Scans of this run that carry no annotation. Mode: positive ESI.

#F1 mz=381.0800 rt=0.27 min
198.087 7
201.934 6
202.070 15
203.052 54
204.075 6
214.006 5
217.070 7
231.942 6
231.976 5
236.048 6
245.957 15
379.077 7
379.121 100
381.076 14

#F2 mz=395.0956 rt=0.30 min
84.081 6
110.071 6
148.059 5
198.084 11
202.069 13
203.054 44
217.069 100
218.077 6
244.080 10
245.955 12
258.094 13

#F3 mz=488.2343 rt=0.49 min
86.097 48
87.100 4
132.102 93
133.105 7
137.046 9
186.078 3
204.089 4
236.115 6
258.096 100

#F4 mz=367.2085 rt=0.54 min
84.044 8
86.097 7
96.044 9
97.028 4
98.060 9
109.028 3
126.055 79
127.039 7
127.061 4
132.102 9
138.055 63
139.058 4
144.066 92
145.069 9
168.067 28
186.076 86
187.080 6
204.088 100
205.090 6
236.113 23
237.118 3

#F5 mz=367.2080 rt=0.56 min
84.045 11
84.080 4
86.097 8
96.045 8
97.029 6
98.058 4
108.046 4
110.072 6
126.055 64
127.039 8
127.059 4
132.103 10
138.056 71
139.057 6
144.066 88
145.071 10
168.067 24
186.076 93
187.080 7
204.087 100
205.093 9
236.112 19
270.025 4
365.105 4

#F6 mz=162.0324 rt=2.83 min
89.039 42
105.043 9
106.066 13
107.048 17
115.044 5
116.049 100
117.054 16
128.023 11
133.052 16
134.060 53
135.063 8
143.037 13
144.045 81
145.051 17
146.061 7
148.038 6

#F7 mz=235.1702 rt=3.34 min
81.069 6
84.081 5
91.053 6
93.069 4
103.056 5
105.071 11
107.084 6
119.087 14
121.101 10
130.065 100
131.068 16
133.103 13
145.100 5
147.120 5
157.101 5
173.136 5
175.149 6
191.140 8

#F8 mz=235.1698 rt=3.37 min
91.054 4
93.069 6
95.088 4
105.071 11
107.087 6
119.084 10
130.066 100
131.067 12
131.087 5
133.065 10
133.100 6
155.061 5
191.147 7
203.939 5
216.940 8

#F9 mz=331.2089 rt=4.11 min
93.070 3
95.085 3
107.085 3
119.084 4
123.084 3
125.096 3
131.048 3
133.101 4
174.090 3
265.095 3
276.227 3
294.242 20
295.250 4
312.254 32
313.261 7
329.193 15
331.209 100

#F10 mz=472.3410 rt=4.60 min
107.083 7
121.098 5
133.099 6
135.117 6
145.101 11
147.113 6
159.120 8
161.130 10
171.114 7
173.134 9
180.102 8
185.131 6
187.148 10
188.154 5
189.164 6
201.162 5
233.158 5
325.208 5
345.146 100
346.149 15
472.339 60

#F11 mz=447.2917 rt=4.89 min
110.067 2
132.103 2
137.046 2
175.150 2
371.215 2
445.219 1
445.249 3
447.292 100

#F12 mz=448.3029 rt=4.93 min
371.210 4
445.275 5
446.279 7
448.303 100

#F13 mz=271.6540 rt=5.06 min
81.071 7
95.085 8
107.051 6
118.040 9
135.117 8
136.015 9
137.023 6
145.098 7
147.117 6
159.115 10
171.083 7
181.064 11
197.059 22
198.067 15
206.115 9
213.092 24
215.120 14
224.127 12
225.053 8
226.060 28
227.068 8
237.054 20
238.058 11
253.046 21
254.055 25
255.062 7
269.081 100
270.084 26

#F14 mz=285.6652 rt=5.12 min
95.085 12
105.070 10
107.085 10
119.086 7
121.101 8
131.085 7
133.102 10
137.053 6
145.102 11
157.104 8
159.117 15
161.133 8
178.100 10
187.106 13
190.094 10
196.095 8
196.109 9
197.109 11
200.114 15
203.060 6
203.102 11
205.115 7
206.114 38
215.120 67
224.126 100
233.129 33
269.107 9
271.119 10

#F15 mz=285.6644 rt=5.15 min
95.085 7
105.071 11
107.086 10
131.085 9
133.101 8
145.102 19
147.117 16
150.064 7
157.104 8
159.117 16
172.083 7
173.132 8
176.081 10
181.089 7
181.104 7
187.104 12
191.108 10
196.111 20
197.106 8
200.115 19
203.100 9
206.115 40
215.120 80
224.125 100
233.130 49
242.133 8
269.105 12
271.120 8

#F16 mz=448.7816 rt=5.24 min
95.086 9
107.087 6
109.101 6
121.099 6
133.102 13
135.115 4
145.101 4
147.117 10
149.132 7
157.103 5
159.117 16
161.132 8
173.133 6
175.110 4
195.135 6
199.146 7
355.263 22
356.266 7
373.271 7
411.226 7
427.216 5
429.230 30
430.234 12
437.274 5
437.773 4
445.226 15
446.286 12
447.241 100

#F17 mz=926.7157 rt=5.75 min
205.120 1
908.701 1
909.720 1
923.008 2
924.011 1
924.692 1
926.716 100

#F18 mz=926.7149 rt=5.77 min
120.080 1
187.105 1
205.119 1
908.704 1
909.718 1
922.934 1
923.008 6
924.015 2
924.712 1
926.716 100

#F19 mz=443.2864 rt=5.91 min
107.085 2
119.085 2
121.100 2
133.100 2
147.117 5
149.131 2
153.097 5
159.117 2
161.131 3
173.132 2
175.149 2
181.098 2
187.150 2
191.178 2
203.177 2
231.089 2
235.104 4
267.183 2
353.199 4
354.199 3
371.133 2
371.210 5
425.275 2
441.323 2
443.287 100

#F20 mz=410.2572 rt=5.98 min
107.084 6
119.086 7
133.100 6
145.101 29
147.116 12
149.131 15
159.117 8
161.133 9
199.148 16
201.163 11
213.165 8
215.179 20
216.184 6
227.178 7
245.153 9
309.257 100
310.260 20
319.241 9
327.268 8
337.251 23
355.262 81
356.266 21
373.272 20
374.275 5
392.247 15
392.748 8
401.251 24
401.754 9

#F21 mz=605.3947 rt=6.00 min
309.257 31
337.251 13
355.262 50
356.266 14
371.255 11
373.273 17
392.248 47
392.748 35
400.244 34
400.744 29
401.252 100
401.756 38
402.255 14
409.250 81
409.750 35
410.254 57
410.758 21
411.263 14
418.250 24
418.754 16
426.249 18
427.207 13
429.229 16
445.225 44
447.239 32
448.247 11
465.255 12
605.396 33

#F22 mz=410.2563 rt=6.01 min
105.070 9
107.086 8
109.101 10
119.086 9
135.115 8
145.100 33
147.116 17
149.132 17
161.132 11
163.148 9
185.132 10
199.149 14
201.166 13
213.162 10
215.178 16
227.142 9
245.152 11
309.256 83
310.261 22
319.242 8
327.265 10
337.251 32
355.262 100
356.265 25
370.879 8
373.275 21
400.243 11
401.248 18

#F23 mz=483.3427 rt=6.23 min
159.115 4
177.166 4
437.262 11
483.342 100

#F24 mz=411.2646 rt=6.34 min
95.085 10
107.085 10
119.085 10
121.101 11
133.102 15
135.117 15
147.115 18
149.132 14
159.115 12
161.132 11
163.149 9
175.148 17
189.165 8
201.164 11
211.148 8
213.164 9
215.179 20
221.155 11
243.209 8
247.167 18
249.184 8
261.184 11
337.254 26
338.255 9
355.263 29
356.266 15
357.279 100
358.282 21

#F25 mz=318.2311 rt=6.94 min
91.054 72
93.068 96
95.086 100
109.100 74
121.101 80
135.038 67
147.118 79
175.145 68
193.036 72
217.075 68
232.938 88

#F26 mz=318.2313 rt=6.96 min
81.071 100
95.085 98
97.102 80
109.099 65
133.105 65
137.095 56

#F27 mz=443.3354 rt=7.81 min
164.014 9
229.191 5
441.294 13
443.333 100

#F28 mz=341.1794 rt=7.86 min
189.044 3
201.045 5
202.050 6
224.071 4
241.074 4
341.180 100

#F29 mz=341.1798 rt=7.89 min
111.983 5
137.026 6
148.005 5
171.035 5
183.068 6
201.042 6
211.068 7
223.064 7
241.075 13
341.179 100

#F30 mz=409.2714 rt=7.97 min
113.000 100
139.013 10
169.026 50
170.033 7
232.939 7
297.177 13
341.177 5

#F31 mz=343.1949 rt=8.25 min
105.002 6
183.034 5
211.065 7
229.076 10
343.195 100

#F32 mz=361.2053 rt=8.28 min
155.004 6
164.997 5
319.194 19
337.206 100
338.210 24
355.216 15

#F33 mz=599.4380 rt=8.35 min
319.195 24
320.199 6
337.206 100
338.211 19
355.218 21

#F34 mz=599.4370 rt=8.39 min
279.233 5
319.196 20
320.197 4
337.207 100
338.208 22
355.216 16
356.221 3

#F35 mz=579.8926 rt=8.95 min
87.046 100
158.966 14
422.829 13
559.384 15
559.873 18

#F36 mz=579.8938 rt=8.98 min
87.043 100
145.087 13
203.132 24
261.174 17
559.373 16

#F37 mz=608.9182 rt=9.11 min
87.044 100
145.088 19
203.130 24
588.393 31

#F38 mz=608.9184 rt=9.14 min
87.045 100
88.046 10
117.091 6
203.130 16
261.174 6
588.398 12
588.896 12
607.390 6

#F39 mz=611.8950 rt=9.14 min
87.045 34
203.134 5
362.837 4
444.781 6
475.291 4
573.361 4
588.391 10
588.892 4
589.401 4
611.898 100

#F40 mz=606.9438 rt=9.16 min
87.044 100
115.078 12
203.128 13
603.412 26
604.418 15

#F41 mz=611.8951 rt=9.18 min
87.045 29
203.130 5
341.203 5
362.833 4
417.246 4
457.276 4
475.279 4
588.390 13
588.886 11
591.376 5
611.895 100

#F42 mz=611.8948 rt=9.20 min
87.045 55
200.956 9
203.129 12
311.299 8
355.072 10
475.292 8
588.394 19
588.887 9
589.900 7
609.375 7
611.897 100

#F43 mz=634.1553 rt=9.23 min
158.964 8
223.069 9
224.069 9
225.062 7
226.952 17
227.038 6
287.013 8
288.009 8
299.067 11
300.073 6
301.060 14
302.066 11
355.073 9
356.077 20
357.015 7
357.069 28
358.071 24
359.078 9
360.033 6
361.026 11
373.097 10
631.413 11
634.160 100

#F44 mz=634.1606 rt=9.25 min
223.067 10
224.068 7
225.066 19
226.955 22
227.050 11
285.014 9
287.010 13
299.070 19
301.063 12
322.872 7
355.072 14
356.079 18
357.073 33
358.075 25
359.071 9
360.030 6
362.029 7
374.096 13
432.092 7
631.412 12
632.411 8
634.157 100

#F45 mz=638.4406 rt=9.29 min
87.045 100
203.130 24
319.211 13
390.858 20
617.413 42
635.154 44
636.148 24

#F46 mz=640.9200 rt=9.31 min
81.031 3
87.045 23
203.132 10
240.922 2
261.176 2
310.311 3
341.193 4
399.247 3
533.331 3
617.412 7
617.915 6
640.919 100

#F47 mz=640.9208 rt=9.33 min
87.045 38
145.090 3
203.132 6
255.163 3
261.175 2
310.315 3
359.208 2
417.252 3
475.289 3
588.398 3
617.418 7
617.915 4
618.417 4
640.917 100

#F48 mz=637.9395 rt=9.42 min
87.046 100
158.966 21
175.136 18
203.129 17
226.953 38
261.177 15
283.266 21
617.930 21

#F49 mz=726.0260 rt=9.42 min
117.093 85
175.137 83
233.182 100

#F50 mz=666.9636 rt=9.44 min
87.045 100
145.089 29
203.132 37
261.176 13
417.239 16
622.037 22
646.444 23

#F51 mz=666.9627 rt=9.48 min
87.045 100
88.048 9
117.092 17
145.090 8
175.137 9
203.131 16
226.956 9
261.174 8
341.204 7
359.213 7
417.261 8
420.828 6
475.304 7
533.331 9
589.369 6
591.375 11
599.436 7
622.040 7
646.435 20
646.947 14
649.421 8

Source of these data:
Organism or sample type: Mus musculus
Mass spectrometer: maXis
Study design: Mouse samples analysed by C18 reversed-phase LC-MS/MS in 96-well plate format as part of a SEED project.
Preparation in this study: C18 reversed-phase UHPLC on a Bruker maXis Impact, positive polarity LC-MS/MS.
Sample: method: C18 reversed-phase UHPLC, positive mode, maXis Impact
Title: SEED - select analysis files
Keywords: SEED
Repository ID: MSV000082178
